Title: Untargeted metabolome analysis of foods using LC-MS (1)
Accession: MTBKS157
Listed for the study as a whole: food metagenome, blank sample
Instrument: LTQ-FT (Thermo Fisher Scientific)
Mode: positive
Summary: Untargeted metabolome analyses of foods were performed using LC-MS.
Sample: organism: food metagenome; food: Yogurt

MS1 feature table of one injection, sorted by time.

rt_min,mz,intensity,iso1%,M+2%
46.23,1001.008,2.5e5,-,-
46.39,986.960,3.2e5,-,-
46.39,839.156,1.4e5,-,-
46.39,1018.292,1.2e5,-,-
46.48,964.820,2.6e5,-,-
46.48,1120.595,1.6e5,-,-
46.56,960.753,3.2e5,-,-
46.56,767.424,2.2e5,-,-
46.56,561.192,2.2e5,-,-
46.56,967.407,2.0e5,-,-
46.56,675.750,1.8e5,-,-
46.56,747.087,1.6e5,-,-
46.56,847.059,1.1e5,-,-
46.56,518.462,9.1e4,-,-
46.62,917.749,2.3e5,-,-
46.62,1261.340,2.1e5,-,-
46.62,518.835,1.3e5,-,-
46.69,711.780,2.3e5,-,-
46.76,1002.781,2.0e5,-,-
47.07,739.800,3.1e5,-,-
47.07,896.486,2.7e5,-,-
47.07,903.352,2.5e5,-,-
47.07,895.492,2.5e5,-,-
47.15,934.990,3.0e5,-,-
47.15,1067.811,2.9e5,-,-
47.15,1013.784,2.7e5,-,-
47.15,1035.056,1.1e5,-,-
47.15,773.834,1.0e5,-,-
47.23,1035.807,3.1e5,-,-
47.23,951.238,8.8e4,-,-
47.32,846.059,7.6e4,-,-
47.37,966.102,6.7e4,-,-
47.37,900.492,6.3e4,-,-
47.56,846.525,2.6e5,-,-
47.70,1036.049,2.7e5,-,-
47.87,748.641,2.6e5,-,-
47.87,1124.102,2.5e5,-,-
47.87,518.835,1.7e5,-,-
47.87,846.056,1.2e5,-,-
47.95,750.202,3.2e5,-,-
